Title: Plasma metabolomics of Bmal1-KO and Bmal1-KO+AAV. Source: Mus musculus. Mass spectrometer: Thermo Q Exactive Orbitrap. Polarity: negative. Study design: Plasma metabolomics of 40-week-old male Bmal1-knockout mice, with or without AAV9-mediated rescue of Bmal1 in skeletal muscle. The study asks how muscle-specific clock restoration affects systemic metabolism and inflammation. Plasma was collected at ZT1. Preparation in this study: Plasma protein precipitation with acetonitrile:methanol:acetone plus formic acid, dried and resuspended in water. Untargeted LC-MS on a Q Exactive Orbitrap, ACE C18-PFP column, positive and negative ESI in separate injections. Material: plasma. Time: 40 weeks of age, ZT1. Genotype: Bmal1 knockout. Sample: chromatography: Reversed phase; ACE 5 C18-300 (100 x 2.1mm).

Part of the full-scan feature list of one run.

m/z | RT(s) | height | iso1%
229.155 | 438 | 1.6e5 | -
158.846 | 438 | 1.4e5 | -
172.760 | 438 | 1.2e5 | -
201.801 | 438 | 1.1e5 | -
79.956 | 438 | 7.1e5 | -
259.129 | 438 | 6.1e5 | 14
257.819 | 438 | 1.2e5 | -
286.971 | 438 | 1.1e5 | 25
199.804 | 438 | 4.4e5 | -
173.226 | 438 | 3.3e5 | -
172.752 | 438 | 2.9e5 | -
436.958 | 438 | 1.8e5 | 12
242.974 | 438 | 1.3e5 | -
255.821 | 438 | 1.2e5 | -
430.943 | 438 | 8.9e4 | -
370.968 | 439 | 4.0e5 | -
394.043 | 439 | 1.6e5 | 13
88.003 | 439 | 1.4e5 | -
187.861 | 439 | 8.2e4 | -
302.949 | 439 | 3.7e5 | -
564.951 | 439 | 1.5e5 | -
164.836 | 439 | 6.6e5 | -
230.949 | 439 | 2.3e5 | -
232.946 | 439 | 9.0e4 | -
92.006 | 439 | 8.4e4 | -
166.833 | 439 | 8.3e4 | -
279.101 | 439 | 1.8e5 | -
224.054 | 439 | 1.4e5 | -
175.097 | 439 | 1.3e5 | -
220.064 | 439 | 1.2e5 | -
252.037 | 439 | 1.1e5 | -
171.013 | 439 | 9.9e4 | -
357.083 | 439 | 8.4e4 | -
384.946 | 439 | 1.5e5 | -
352.046 | 439 | 7.6e4 | -
88.987 | 440 | 3.7e5 | -
87.008 | 440 | 3.7e5 | -
75.008 | 440 | 2.0e5 | -
234.080 | 440 | 1.5e5 | -
285.005 | 440 | 1.4e5 | -
308.966 | 441 | 5.7e5 | 9
72.992 | 441 | 8.6e4 | -
329.030 | 441 | 1.4e5 | 6
83.024 | 441 | 7.8e4 | -
262.033 | 441 | 1.0e5 | -
88.988 | 441 | 3.6e5 | -
230.996 | 441 | 1.8e5 | 7
257.969 | 441 | 1.2e5 | 6
304.013 | 442 | 4.2e5 | 13
219.087 | 443 | 8.8e4 | 6
137.024 | 444 | 1.8e5 | -
335.038 | 444 | 1.5e5 | 15
193.035 | 444 | 1.4e5 | 7
175.024 | 444 | 1.4e5 | 7
352.103 | 444 | 1.1e5 | 21
277.119 | 444 | 8.3e4 | 16
113.024 | 444 | 1.4e5 | -
146.961 | 444 | 8.7e4 | -
158.978 | 444 | 4.0e5 | -
96.969 | 444 | 9.8e4 | -
152.978 | 444 | 8.0e4 | -
227.997 | 446 | 3.9e5 | 10
258.041 | 446 | 1.4e5 | 12
88.988 | 446 | 2.4e5 | -
324.072 | 446 | 1.2e5 | 16
230.996 | 447 | 1.6e5 | 6
242.943 | 447 | 1.3e5 | 6
239.997 | 447 | 1.2e5 | 10
153.019 | 447 | 9.0e4 | -
164.072 | 448 | 1.5e5 | -
102.956 | 448 | 4.1e5 | -
157.012 | 448 | 2.8e5 | 5
88.988 | 448 | 2.5e5 | -
92.928 | 448 | 1.6e5 | -
104.954 | 448 | 1.3e5 | -
88.003 | 448 | 1.1e5 | -
94.925 | 448 | 1.0e5 | -
226.069 | 448 | 9.0e4 | -
167.032 | 449 | 1.1e5 | -
99.045 | 449 | 5.0e5 | 6
143.035 | 449 | 1.5e5 | 8
160.040 | 449 | 7.7e4 | -
331.060 | 449 | 5.6e5 | 14
153.055 | 449 | 1.5e5 | -
249.007 | 449 | 2.7e5 | 9
445.053 | 449 | 8.4e4 | 17
281.112 | 450 | 6.0e5 | 14
268.973 | 450 | 1.8e5 | 11
128.035 | 450 | 1.7e5 | -
349.099 | 450 | 9.3e4 | 16
176.002 | 450 | 3.7e5 | 6
299.034 | 450 | 1.5e5 | 13
261.007 | 451 | 9.4e4 | 14
164.072 | 452 | 4.9e5 | 11
148.044 | 452 | 1.6e5 | 11
234.113 | 452 | 1.2e5 | 14
217.017 | 452 | 1.0e5 | 11
103.040 | 452 | 1.9e5 | -
247.027 | 452 | 1.1e5 | -
324.072 | 453 | 1.7e5 | 16
333.017 | 453 | 9.3e4 | -
125.025 | 453 | 4.5e5 | 7
88.988 | 454 | 2.2e5 | -
274.039 | 454 | 1.7e5 | -
278.104 | 454 | 1.2e5 | 17
189.011 | 454 | 1.1e5 | -
243.036 | 454 | 1.0e5 | -
275.103 | 454 | 8.4e4 | -
365.135 | 455 | 4.7e5 | 21
187.014 | 455 | 3.7e5 | -
368.153 | 455 | 3.4e5 | 21
101.061 | 455 | 1.0e5 | -
96.969 | 455 | 9.1e4 | -
241.069 | 455 | 2.8e5 | 12
259.013 | 455 | 2.6e5 | -
349.087 | 455 | 1.6e5 | 13
308.077 | 455 | 1.4e5 | 17
214.033 | 455 | 2.3e5 | 6
265.030 | 456 | 4.8e5 | 9
258.044 | 456 | 2.0e5 | 14
175.061 | 456 | 1.9e5 | 8
229.155 | 456 | 4.1e5 | 14
242.012 | 456 | 1.6e5 | 9
405.023 | 456 | 9.5e4 | 17
88.987 | 456 | 2.2e5 | -
308.124 | 456 | 8.5e4 | -
320.966 | 457 | 1.9e5 | -
299.070 | 457 | 1.3e5 | 17
179.046 | 458 | 3.6e5 | 8
333.095 | 458 | 2.0e5 | 16
409.080 | 458 | 8.5e4 | 22
204.030 | 459 | 2.9e5 | 15
190.054 | 459 | 1.9e5 | 9
361.066 | 459 | 1.2e5 | -
234.041 | 459 | 9.8e4 | 8
355.080 | 459 | 9.5e4 | 22
72.992 | 459 | 8.6e4 | -
163.040 | 459 | 3.5e5 | 10
135.045 | 459 | 2.6e5 | 6
266.028 | 459 | 2.5e5 | 9
239.009 | 459 | 2.5e5 | 12
363.108 | 459 | 2.3e5 | 19
311.008 | 459 | 1.5e5 | 14
497.117 | 459 | 1.1e5 | 29
401.063 | 459 | 1.1e5 | 19
203.032 | 459 | 1.0e5 | -
271.020 | 459 | 8.6e4 | -
317.025 | 459 | 5.5e5 | 13
242.049 | 459 | 4.3e5 | 12
315.059 | 459 | 1.2e5 | 18
282.989 | 460 | 1.9e5 | 13
219.027 | 460 | 9.1e4 | 7
88.003 | 460 | 9.0e4 | -
343.066 | 460 | 1.5e5 | 15
123.045 | 460 | 2.1e5 | 7
195.114 | 461 | 8.5e4 | 12
573.291 | 461 | 1.8e5 | 29
139.040 | 461 | 1.1e5 | -
180.973 | 462 | 3.3e5 | -
248.960 | 462 | 2.2e5 | -
411.126 | 462 | 2.2e5 | 20
208.061 | 463 | 9.9e4 | -
316.947 | 463 | 8.1e4 | -
232.000 | 464 | 9.0e4 | -
287.161 | 464 | 2.4e5 | 14
167.024 | 465 | 1.2e5 | 11
144.045 | 465 | 1.2e5 | -
221.043 | 465 | 9.2e4 | -
290.064 | 465 | 6.2e5 | 11
285.110 | 465 | 4.9e5 | 15
245.040 | 465 | 4.0e5 | 10
329.100 | 465 | 3.0e5 | -
241.121 | 465 | 2.8e5 | 12
194.043 | 465 | 2.4e5 | 6
221.079 | 465 | 2.1e5 | -
289.030 | 465 | 1.5e5 | -
358.051 | 465 | 8.3e4 | -
244.059 | 466 | 1.2e5 | -
398.121 | 466 | 1.1e5 | -
342.076 | 466 | 2.4e5 | 19
467.142 | 466 | 1.7e5 | 25
280.035 | 466 | 1.2e5 | -
199.060 | 466 | 1.1e5 | -
215.997 | 466 | 1.1e5 | -
307.054 | 466 | 1.1e5 | -
339.057 | 466 | 1.3e5 | -
258.043 | 466 | 9.3e4 | -
451.167 | 466 | 4.3e5 | 31
448.147 | 466 | 4.0e5 | -
282.989 | 466 | 3.5e5 | 11
248.113 | 466 | 2.1e5 | 7
88.987 | 466 | 2.1e5 | -
336.059 | 466 | 1.5e5 | 29
254.012 | 466 | 1.0e5 | -
147.030 | 466 | 8.9e4 | -
234.080 | 466 | 8.5e4 | -
293.077 | 467 | 2.0e5 | 16
101.024 | 467 | 1.4e5 | -
338.091 | 467 | 1.3e5 | -
180.066 | 467 | 1.3e5 | -
75.030 | 467 | 1.2e5 | -
143.035 | 467 | 1.2e5 | -
266.057 | 467 | 1.1e5 | -
228.083 | 467 | 1.1e5 | -
225.064 | 467 | 9.4e4 | -
216.124 | 467 | 8.8e4 | -
187.097 | 467 | 8.1e4 | -
294.099 | 467 | 7.7e4 | -
272.059 | 467 | 3.9e5 | 15
500.160 | 467 | 3.2e5 | -
212.001 | 467 | 2.2e5 | -
503.179 | 467 | 1.7e5 | -
291.018 | 467 | 1.6e5 | -
205.791 | 467 | 1.2e5 | -
175.025 | 467 | 1.1e5 | -
206.407 | 467 | 1.0e5 | -
504.184 | 467 | 1.0e5 | -
202.780 | 467 | 9.9e4 | -
182.053 | 467 | 8.5e4 | -
247.028 | 467 | 5.7e5 | 11
87.008 | 467 | 3.6e5 | -
348.129 | 467 | 2.4e5 | -
246.992 | 467 | 1.8e5 | -
150.056 | 467 | 1.5e5 | -
302.089 | 467 | 9.3e4 | -
170.082 | 467 | 3.2e5 | -
142.066 | 467 | 2.4e5 | -
145.084 | 467 | 2.3e5 | -
293.124 | 467 | 2.0e5 | -
214.108 | 467 | 1.5e5 | -
74.024 | 467 | 1.5e5 | -
215.001 | 467 | 9.8e4 | -
661.263 | 467 | 2.9e5 | 50
405.144 | 467 | 1.8e5 | -
664.281 | 467 | 1.3e5 | -
186.077 | 467 | 1.3e5 | -
178.051 | 467 | 1.2e5 | -
249.088 | 468 | 5.2e5 | 24
275.022 | 468 | 4.9e5 | 13
242.077 | 468 | 3.7e5 | -
220.081 | 468 | 2.2e5 | -
159.092 | 468 | 2.0e5 | -
244.074 | 468 | 1.4e5 | -
241.057 | 468 | 1.2e5 | -
238.090 | 468 | 1.1e5 | -
116.928 | 468 | 1.1e5 | -
449.150 | 468 | 1.1e5 | -
252.107 | 468 | 5.2e5 | 18
494.143 | 468 | 1.6e5 | -
162.111 | 468 | 1.5e5 | -
219.077 | 468 | 1.5e5 | -
187.061 | 468 | 1.2e5 | -
262.127 | 468 | 1.1e5 | -
658.243 | 468 | 2.9e5 | 44
235.072 | 468 | 1.3e5 | -
652.227 | 468 | 9.5e4 | 27
201.077 | 468 | 9.0e4 | -
186.055 | 468 | 8.1e4 | -
174.987 | 468 | 7.9e4 | -
80.974 | 468 | 7.8e4 | -
239.059 | 468 | 3.1e5 | 10
367.021 | 468 | 2.8e5 | -
217.061 | 468 | 2.3e5 | -
96.969 | 468 | 9.8e4 | -
491.125 | 468 | 9.3e4 | -
189.076 | 468 | 8.9e4 | -
96.960 | 468 | 8.2e4 | -
501.163 | 468 | 1.1e5 | -
88.003 | 468 | 9.0e4 | -
229.156 | 468 | 7.9e4 | -
145.050 | 469 | 4.8e5 | 6
373.076 | 469 | 1.0e5 | -
154.063 | 469 | 8.7e4 | -
526.159 | 469 | 8.6e4 | -
129.019 | 469 | 8.6e4 | -
115.003 | 469 | 8.1e4 | -
261.041 | 469 | 5.4e5 | 12
264.060 | 469 | 4.2e5 | 18
160.842 | 469 | 2.3e5 | -
349.013 | 469 | 1.9e5 | -
445.128 | 469 | 1.7e5 | 24
352.031 | 469 | 1.4e5 | -
195.050 | 469 | 1.3e5 | -
165.019 | 469 | 1.0e5 | -
190.052 | 469 | 9.8e4 | -
177.040 | 469 | 9.1e4 | -
135.030 | 469 | 8.3e4 | -
510.114 | 469 | 7.8e4 | -
155.071 | 469 | 7.7e4 | -
131.035 | 469 | 1.2e5 | -
299.070 | 469 | 8.7e4 | -
117.019 | 469 | 4.0e5 | -
324.072 | 469 | 3.1e5 | 20
161.082 | 469 | 2.3e5 | -
497.139 | 469 | 1.6e5 | 39
333.040 | 469 | 1.6e5 | 23
364.097 | 469 | 1.4e5 | -
157.051 | 469 | 1.2e5 | -
181.000 | 469 | 1.2e5 | -
263.140 | 469 | 1.1e5 | -
84.008 | 469 | 9.3e4 | -
273.127 | 469 | 8.4e4 | -
312.072 | 469 | 2.6e5 | -
287.044 | 470 | 1.3e5 | -
96.969 | 470 | 8.0e4 | -
339.057 | 470 | 3.2e5 | 14
130.087 | 470 | 1.7e5 | 8
173.093 | 470 | 1.4e5 | 5
288.060 | 470 | 1.4e5 | -
117.056 | 470 | 1.3e5 | -
291.082 | 470 | 1.0e5 | 20
372.093 | 470 | 1.4e5 | 13
427.233 | 470 | 9.5e4 | 22
160.842 | 471 | 3.9e5 | -
162.839 | 471 | 3.4e5 | -
102.956 | 471 | 2.3e5 | -
180.899 | 471 | 1.5e5 | -
170.871 | 471 | 1.5e5 | -
132.868 | 471 | 1.1e5 | -
134.865 | 471 | 1.0e5 | -
201.038 | 471 | 9.3e4 | -
173.072 | 471 | 9.0e4 | 15
174.002 | 471 | 8.7e4 | -
104.954 | 471 | 7.8e4 | -
157.012 | 471 | 3.7e5 | -
224.999 | 471 | 1.1e5 | -
173.082 | 472 | 6.1e5 | 8
241.069 | 472 | 1.4e5 | 10
175.024 | 472 | 1.0e5 | -
337.054 | 472 | 6.1e5 | 14
153.056 | 472 | 1.9e5 | 8
405.041 | 472 | 7.9e4 | 17
88.988 | 472 | 1.1e5 | -
262.127 | 472 | 3.4e5 | 18
188.035 | 472 | 3.3e5 | 12
259.108 | 473 | 1.6e5 | 18
203.002 | 473 | 1.5e5 | 7
270.007 | 473 | 5.5e5 | 10
190.928 | 474 | 4.9e5 | 4
146.938 | 474 | 4.3e5 | -
160.842 | 474 | 1.5e5 | -
162.839 | 474 | 1.4e5 | -
180.899 | 474 | 1.1e5 | -
365.135 | 474 | 8.5e4 | 20
368.154 | 474 | 7.9e4 | 23
207.931 | 474 | 7.8e4 | -
152.978 | 474 | 8.5e4 | -
138.056 | 474 | 3.4e5 | 8
307.093 | 474 | 2.2e5 | 17
127.040 | 474 | 1.2e5 | 7
182.046 | 474 | 9.6e4 | 9
202.072 | 475 | 1.3e5 | -
443.228 | 475 | 1.7e5 | 29
315.096 | 476 | 1.8e5 | 15
172.098 | 477 | 9.0e4 | 10
248.960 | 477 | 2.3e5 | 6
242.943 | 477 | 1.3e5 | -
180.973 | 478 | 3.5e5 | -
316.947 | 478 | 8.8e4 | 7
326.088 | 478 | 1.4e5 | 16
425.218 | 478 | 1.0e5 | 26
261.007 | 478 | 2.2e5 | 11
252.087 | 479 | 9.7e4 | 15
391.124 | 479 | 2.2e5 | 18
258.991 | 479 | 1.5e5 | 11
265.083 | 480 | 1.6e5 | 13
216.049 | 480 | 1.4e5 | 7
243.085 | 480 | 1.4e5 | 9
285.131 | 481 | 4.1e5 | 14
267.046 | 481 | 2.7e5 | 9
85.065 | 481 | 2.1e5 | 8
189.030 | 481 | 1.6e5 | 6
261.028 | 481 | 1.0e5 | 10
130.087 | 481 | 2.7e5 | -
173.093 | 481 | 2.2e5 | 7
334.090 | 481 | 3.8e5 | 16
162.056 | 481 | 9.1e4 | -
211.061 | 481 | 8.5e4 | 13
383.049 | 482 | 2.9e5 | 20
248.017 | 482 | 5.0e5 | 9
152.035 | 482 | 2.5e5 | 9
108.045 | 482 | 9.5e4 | -
316.004 | 482 | 2.1e5 | 10
265.007 | 482 | 1.3e5 | 12
292.043 | 483 | 9.6e4 | 14
181.048 | 483 | 9.6e4 | -
358.054 | 483 | 2.5e5 | 19
342.082 | 483 | 1.6e5 | 16
282.989 | 483 | 1.1e5 | 9
755.384 | 484 | 1.6e5 | 46
423.202 | 484 | 1.9e5 | 25
266.994 | 484 | 1.0e5 | 11
158.082 | 485 | 4.2e5 | 8
178.978 | 485 | 3.4e5 | 4
150.983 | 485 | 9.6e4 | -
228.960 | 485 | 8.3e4 | -
248.096 | 485 | 7.9e4 | 12
391.137 | 485 | 9.2e4 | 18
287.125 | 485 | 8.7e4 | 15
405.177 | 485 | 2.9e5 | 22
